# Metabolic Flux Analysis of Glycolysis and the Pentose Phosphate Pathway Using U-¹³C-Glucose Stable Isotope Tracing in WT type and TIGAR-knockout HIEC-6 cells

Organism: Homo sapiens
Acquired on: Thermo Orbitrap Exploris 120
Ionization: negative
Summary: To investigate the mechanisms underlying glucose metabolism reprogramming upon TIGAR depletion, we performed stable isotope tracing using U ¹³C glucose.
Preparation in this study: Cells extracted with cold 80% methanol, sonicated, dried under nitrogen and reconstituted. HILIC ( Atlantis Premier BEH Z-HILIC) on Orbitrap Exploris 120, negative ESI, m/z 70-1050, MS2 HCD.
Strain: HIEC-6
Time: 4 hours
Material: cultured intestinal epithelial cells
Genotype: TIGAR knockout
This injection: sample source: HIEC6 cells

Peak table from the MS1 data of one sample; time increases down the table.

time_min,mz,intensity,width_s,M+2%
5.32,246.9712,1.6e6,3,-
5.32,84.9387,1.5e6,3,-
5.32,349.0187,1.5e6,2,48
5.32,104.0628,1.1e6,2,-
5.32,187.9841,1.0e6,3,-
5.32,132.0488,9.5e5,2,-
5.32,371.0007,8.8e5,3,41
5.32,225.9813,8.5e5,2,-
5.32,359.0449,8.2e5,3,-
5.32,105.0661,6.6e5,2,-
5.32,138.9493,5.9e5,2,-
5.32,228.9607,5.5e5,3,-
5.32,314.1190,4.9e5,3,-
5.32,323.9485,4.9e5,2,-
5.32,147.0430,4.1e5,2,-
5.32,337.0505,3.9e5,3,-
5.32,248.9778,3.3e5,3,-
5.32,406.0018,2.9e5,3,-
5.32,244.9740,2.9e5,4,-
5.32,225.9661,2.8e5,3,-
5.32,562.0177,2.5e5,3,-
5.32,106.0695,2.4e5,2,-
5.32,211.0282,2.4e5,2,-
5.32,109.9340,2.4e5,3,-
5.32,113.9263,2.3e5,3,-
5.32,169.9732,2.2e5,2,-
5.32,202.9815,2.2e5,3,-
5.32,199.9865,2.1e5,3,-
5.32,85.0295,2.0e5,3,-
5.32,138.9687,2.0e5,2,-
5.32,414.0441,2.0e5,3,-
5.32,231.9740,1.9e5,3,-
5.32,265.1479,1.9e5,3,-
5.32,84.0455,1.9e5,2,-
5.32,375.0190,1.9e5,2,-
5.32,298.1297,1.8e5,3,-
5.32,575.9691,1.8e5,2,-
5.32,117.9191,1.8e5,3,-
5.32,506.0854,1.8e5,3,-
5.32,199.9657,1.7e5,2,-
5.32,151.0627,1.5e6,2,-
5.32,203.0866,1.5e6,3,-
5.32,243.9764,1.3e6,3,25
5.32,86.9543,1.0e6,2,-
5.32,371.9983,9.7e5,3,-
5.32,201.0710,9.6e5,3,11
5.32,352.0232,9.4e5,2,22
5.32,339.0697,7.7e5,3,27
5.32,351.0255,7.4e5,2,38
5.32,374.0050,4.5e5,3,-
5.32,209.9500,4.4e5,3,-
5.32,541.0337,4.4e5,2,-
5.32,263.9822,4.3e5,3,-
5.32,198.9578,4.1e5,3,-
5.32,121.9704,4.0e5,2,-
5.32,103.9494,3.9e5,3,-
5.32,373.0078,3.8e5,3,-
5.32,528.0799,3.4e5,3,-
5.32,133.0521,3.4e5,2,-
5.32,228.9446,3.3e5,3,-
5.32,83.9308,3.0e5,3,-
5.32,133.0143,2.8e5,4,-
5.32,303.0834,2.7e5,3,-
5.32,542.0422,2.7e5,2,-
5.32,332.8500,2.6e5,2,-
5.32,187.9758,2.6e5,2,-
5.32,530.0865,2.5e5,3,-
5.32,112.0517,2.4e5,14,-
5.32,263.9934,2.3e5,3,-
5.32,331.0550,2.1e5,2,-
5.32,230.9673,2.1e5,2,-
5.32,141.9877,1.9e5,2,-
5.32,305.9379,1.9e5,2,-
5.32,142.9442,1.8e5,2,-
5.32,744.0067,1.7e5,2,80
5.32,386.9746,1.7e5,2,-
5.32,565.0220,1.7e5,2,-
5.33,168.0278,1.6e6,4,18
5.33,261.9867,1.0e6,4,-
5.33,102.9320,8.4e5,3,-
5.33,137.9653,6.0e5,2,-
5.33,361.0516,4.1e5,3,-
5.33,540.0357,3.9e5,3,-
5.33,218.0671,3.6e5,2,-
5.33,563.0155,2.8e5,3,-
5.33,129.0194,2.1e5,3,-
5.33,564.0245,2.1e5,2,-
5.33,331.0082,2.0e5,2,-
5.33,200.0564,1.9e5,2,-
5.33,375.0025,1.8e5,2,-
5.33,372.9633,1.5e6,2,-
5.33,111.0088,7.1e5,3,-
5.33,221.0771,6.1e5,2,-
5.33,249.9848,6.1e5,3,-
5.33,168.9702,4.9e5,3,-
5.33,88.0403,3.7e5,1,-
5.33,132.9235,3.2e5,3,-
5.33,178.8441,2.7e5,4,-
5.33,264.9913,2.6e5,4,-
5.33,229.9589,2.1e5,3,-
5.33,266.9091,2.0e5,3,-
5.33,321.0023,1.7e5,2,-
5.34,307.1147,2.7e5,3,-
5.34,180.8421,2.6e5,4,-
5.34,173.0092,2.6e5,2,-
5.34,97.9313,1.8e5,3,-
5.34,112.9337,1.8e5,2,-
5.34,553.9873,1.7e5,2,-
5.34,327.0291,2.0e5,2,-
5.35,218.9422,4.8e5,6,-
5.35,301.0654,4.6e5,2,-
5.35,125.9653,4.0e5,2,-
5.35,115.0037,3.4e5,3,-
5.35,336.0010,2.4e5,2,-
5.35,158.9391,1.8e6,3,-
5.35,88.0404,7.9e5,2,-
5.35,135.8948,7.0e5,2,-
5.35,143.9758,3.0e5,2,-
5.35,231.9556,1.7e5,2,-
5.36,132.9002,3.2e5,11,-
5.36,177.9030,2.8e5,1,-
5.36,250.0309,2.6e5,4,-
5.36,357.9828,2.0e5,2,-
5.36,217.8539,1.3e6,8,-
5.36,316.8901,5.9e5,3,9
5.36,426.1617,3.4e5,3,-
5.36,315.8938,1.7e5,2,-
5.37,248.9689,9.8e5,4,18
5.37,238.9128,3.9e5,4,-
5.37,249.9665,2.4e5,4,-
5.37,136.8917,1.8e6,2,-
5.37,236.9528,9.4e5,13,-
5.37,100.9336,8.4e5,1,-
5.37,135.8948,6.3e5,6,-
5.37,247.9705,5.9e5,6,-
5.37,304.9791,5.0e5,13,-
5.37,196.9100,3.1e5,12,-
5.37,203.0231,3.1e5,5,-
5.39,192.9114,1.1e6,12,-
5.39,176.8953,8.6e5,3,-
5.39,114.9341,7.4e5,16,-
5.39,99.9257,3.7e5,2,-
5.39,231.0623,2.3e5,2,-
5.39,136.8917,1.7e6,1,-
5.39,203.0230,2.9e5,2,-
5.39,196.9045,2.6e5,13,-
5.40,117.9287,1.6e6,4,-
5.40,176.8955,7.9e5,1,-
5.40,118.9269,4.0e5,5,-
5.41,118.9183,2.0e5,1,-
5.42,203.0230,3.1e5,1,-
5.42,117.9287,1.5e6,2,-
5.42,118.9269,4.0e5,1,-
5.43,257.0780,2.4e5,2,-
5.44,158.9391,1.4e6,2,-
5.44,334.1257,1.7e5,4,-
5.45,116.9725,2.8e5,7,-
5.45,203.0231,2.6e5,10,-
5.46,158.9391,1.4e6,3,-
5.46,323.1460,4.1e5,11,-
5.46,188.0565,3.6e5,2,29
5.46,211.9292,2.1e5,10,-
5.48,236.9713,1.4e6,19,-
5.48,481.9829,2.4e5,9,-
5.49,194.9091,3.2e5,1,-
5.49,399.9796,1.9e5,10,-
5.50,136.8917,1.8e6,3,-
5.50,117.9287,1.5e6,5,-
5.50,135.8948,6.7e5,3,-
5.50,99.9257,3.6e5,7,-
5.50,114.0197,2.7e5,2,-
5.50,176.8953,7.5e5,3,-
5.50,273.9661,2.7e5,2,-
5.50,130.0510,2.5e5,2,-
5.51,317.9768,2.1e5,10,-
5.51,117.0193,1.8e6,1,-
5.51,78.9590,2.7e5,1,-
5.53,118.9269,4.3e5,8,-
5.53,99.0088,2.9e5,2,-
5.53,174.0164,2.4e5,2,-
5.53,73.0295,1.8e6,1,10
5.53,96.9696,5.3e5,2,-
5.55,480.1835,6.4e5,3,-
5.55,172.0007,4.8e5,1,-
5.55,193.9031,4.6e5,1,-
5.55,200.9495,3.0e5,1,-
5.55,650.0373,2.2e5,3,-
5.56,619.1177,1.2e6,2,9
5.56,634.0764,7.8e5,2,68
5.56,218.8519,7.7e5,3,-
5.56,199.8510,6.8e5,3,-
5.56,302.5335,5.1e5,2,-
5.56,132.9002,3.4e5,5,-
5.56,265.0426,3.0e5,2,-
5.56,273.9417,2.9e5,2,-
5.56,633.0728,2.8e5,2,-
5.56,661.9940,2.6e5,2,-
5.56,137.8919,2.5e5,12,-
5.56,494.0470,2.2e5,2,-
5.56,305.5436,2.0e5,2,-
5.56,637.5435,1.7e5,2,-
5.56,628.0562,1.7e6,2,8
5.56,617.1111,1.7e6,2,-
5.56,214.8593,1.6e6,3,-
5.56,269.9317,1.3e6,2,12
5.56,268.9160,1.1e6,2,-
5.56,222.9016,7.9e5,2,-
5.56,197.8950,7.8e5,2,-
5.56,135.8948,7.3e5,4,-
5.56,197.9027,7.3e5,2,-
5.56,270.9228,6.6e5,2,-
5.56,705.9996,5.7e5,2,-
5.56,253.9155,5.4e5,2,-
5.56,235.9049,5.1e5,1,-
5.56,111.0200,4.7e5,2,-
5.56,181.9001,4.6e5,1,-
5.56,364.9678,4.1e5,2,-
5.56,99.9257,3.6e5,3,-
5.56,164.9050,3.3e5,2,-
5.56,662.9919,3.1e5,2,-
5.56,194.9006,3.1e5,2,-
5.56,712.0192,3.0e5,1,-
5.56,145.0143,2.7e5,2,-
5.56,371.8513,2.2e5,1,-
5.56,198.8932,2.0e5,2,-
5.56,178.9055,1.9e5,2,-
5.56,669.0122,1.9e5,2,57
5.56,644.0306,1.8e5,2,-
5.56,714.0263,1.8e5,1,-
5.57,78.9590,1.7e6,3,-
5.57,172.0008,1.6e6,2,-
5.57,101.0244,4.8e5,2,-
5.57,289.9367,3.8e5,2,-
5.57,201.0710,3.8e5,3,-
5.57,100.9336,2.7e5,3,-
5.57,316.7791,2.4e5,2,-
5.57,801.0644,2.3e5,2,-
5.57,744.9954,2.1e5,3,-
5.57,178.8842,1.2e6,2,-
5.57,168.9893,5.1e5,17,-
5.57,190.9860,2.7e5,19,-
5.57,238.9688,2.6e5,19,-
5.57,215.8595,1.7e5,3,-
5.58,176.8953,7.2e5,4,-
5.58,284.9196,1.9e5,4,-
5.59,141.0170,1.7e6,3,-
5.59,192.9114,9.4e5,2,-
5.59,273.8831,4.2e5,5,-
5.59,300.0490,1.8e5,3,-
5.60,176.8953,8.3e5,1,-
5.60,132.9002,2.7e5,2,-
5.60,135.8948,6.2e5,2,-
5.61,274.1045,2.3e5,2,-
5.61,211.9292,1.9e5,4,-
5.61,317.9768,1.8e5,5,-
5.62,158.9391,1.2e6,3,-
5.62,99.9257,3.3e5,1,-
5.63,192.9114,1.1e6,3,-
5.63,114.9341,6.7e5,4,-
5.63,135.8948,6.6e5,2,-
5.63,118.9269,4.0e5,4,-
5.63,235.9789,2.5e5,19,-
5.64,176.8953,8.3e5,3,-
5.64,191.9839,6.2e5,5,-
5.64,147.0299,1.9e5,2,-
5.65,117.9287,1.5e6,4,-
5.65,96.9695,1.0e6,2,-
5.65,132.9002,3.2e5,2,-
5.65,137.8919,2.3e5,2,-
5.65,99.9257,3.6e5,1,-
5.65,271.9261,1.1e6,1,-
5.65,218.8519,1.1e6,1,-
5.65,333.9540,9.0e5,1,-
5.65,199.8510,8.4e5,1,-
5.65,292.8367,7.2e5,1,-
5.65,276.8205,6.5e5,1,-
5.65,336.0695,5.7e5,1,-
5.65,215.8595,2.4e5,1,-
5.66,469.7998,9.2e5,2,-
5.66,279.8098,8.8e5,1,-
5.66,213.9083,8.5e5,20,-
5.66,196.8875,6.0e5,4,-
5.66,96.9602,8.9e5,1,-
5.66,267.9621,3.5e5,8,-
5.66,172.0009,2.5e5,7,-
5.66,426.0127,2.0e5,1,-
5.67,448.8155,6.4e5,6,-
5.67,398.8861,1.2e6,5,-
5.68,348.8431,1.2e6,5,-
5.68,586.8540,8.1e5,3,-
5.68,667.7173,3.8e5,4,-
5.68,203.0741,3.2e5,4,-
5.68,331.8305,2.9e5,7,-
5.68,706.8130,2.1e5,4,-
5.68,89.0244,1.9e5,15,-
5.68,564.9084,1.7e5,1,-
5.68,436.8279,1.6e6,4,-
5.68,488.8772,1.1e6,4,-
5.68,258.8507,7.8e5,5,-
5.68,203.0821,6.5e5,1,-
5.68,202.9323,4.6e5,4,-
5.68,684.8311,4.3e5,3,-
5.68,610.7997,4.1e5,5,-
5.68,160.9297,4.0e5,3,-
5.68,330.8325,3.0e5,4,-
5.68,259.8585,2.9e5,5,-
5.68,341.9988,2.8e5,10,-
5.68,251.8640,2.7e5,3,-
5.68,279.9492,2.6e5,3,-
5.68,666.7193,1.9e5,3,-
5.68,782.8079,1.8e5,2,-
5.68,418.8829,1.8e5,2,-
5.68,93.0207,1.7e5,5,-
5.68,274.8669,1.7e5,5,-
5.69,412.8823,8.4e5,6,-
5.69,397.8898,3.7e5,4,-
5.69,250.8663,3.6e5,8,-
5.69,180.8885,3.2e5,8,-
5.69,652.7556,2.4e5,2,-
5.69,556.7866,2.2e5,4,-
5.69,196.9507,9.5e5,3,-
5.69,199.8993,3.3e5,5,-
5.69,424.9750,2.1e5,1,-
5.69,641.0904,2.0e5,19,-
5.69,428.8560,1.8e5,4,-
5.69,201.0710,1.3e6,5,-
5.69,412.8698,6.1e5,5,-
5.69,544.7970,3.0e5,5,-
5.69,634.7451,2.6e5,3,-
5.69,237.9023,1.9e5,4,-
5.70,446.8201,1.6e6,6,-
5.70,180.8827,6.6e5,8,-
5.70,298.8584,4.8e5,4,-
5.70,534.8048,4.6e5,4,-
5.70,232.9024,3.6e5,5,-
5.70,347.0131,3.4e5,5,-
5.70,318.9198,3.3e5,4,-
5.70,732.7221,2.9e5,3,-
5.70,608.8362,1.9e5,5,-
5.70,349.8409,1.1e6,7,-
5.70,326.9984,5.3e5,4,-
5.70,350.8386,4.6e5,7,-
5.70,466.9315,4.3e5,4,-
5.70,374.9110,3.6e5,4,-
5.70,554.7791,3.4e5,4,-
5.70,510.8591,3.0e5,6,-
5.70,92.0345,1.9e5,4,-
5.71,254.9133,8.6e5,3,-
5.71,174.9470,8.2e5,5,-
5.71,344.0056,4.6e5,10,-
5.71,330.8794,3.9e5,6,-
5.71,170.9161,2.2e5,3,-
5.71,607.0982,1.9e5,5,-
5.71,260.9391,6.1e5,4,-
5.71,664.7558,3.1e5,7,-
5.72,234.0287,5.1e5,2,-
5.72,535.0373,4.7e5,2,-
5.72,338.9888,4.0e5,9,-
5.72,232.0130,3.2e5,3,-
5.72,138.9711,2.6e5,2,-
5.72,654.7638,2.2e5,5,-
5.72,474.8127,2.0e5,4,-
5.72,585.0770,1.8e5,1,-
5.72,540.0542,3.4e5,2,-
5.72,88.0404,1.9e5,4,-
5.73,134.8946,5.7e5,1,-
5.73,180.8999,4.0e5,9,-
5.73,296.8696,2.3e5,3,-
5.73,434.8642,6.3e5,8,-
5.73,265.1480,3.2e5,5,-
5.73,138.9713,2.9e5,2,-
5.73,311.9794,1.9e5,4,-
5.74,336.8876,6.1e5,8,-
5.74,464.9677,3.4e5,6,-
5.74,630.8179,2.6e5,7,-
5.74,120.0316,2.4e5,101,-
5.74,340.9775,2.4e5,4,-
5.74,378.8749,2.0e5,4,-
5.74,152.9864,5.6e5,2,-
5.74,212.9105,3.7e5,15,-
5.74,156.9818,2.8e5,5,-
5.74,470.7974,2.2e5,8,-
5.74,140.9869,2.0e5,2,-
5.74,613.1400,1.3e6,2,7
5.74,342.9933,7.3e5,5,-
5.74,388.0651,6.1e5,2,-
5.74,616.1502,5.7e5,2,-
5.74,622.1699,1.9e5,3,-
5.75,179.8844,1.8e6,1,-
5.75,96.9602,1.4e6,1,-
5.75,134.8947,1.2e6,2,-
5.75,169.9852,3.6e5,7,-
5.75,391.0751,3.3e5,2,-
5.75,168.9206,3.2e5,6,-
5.75,290.0883,2.7e5,2,-
5.75,217.8539,1.5e6,2,-
5.75,566.7789,5.2e5,3,-
5.75,567.7769,4.9e5,4,-
5.75,468.8020,4.0e5,8,-
5.75,236.0443,3.2e5,2,-
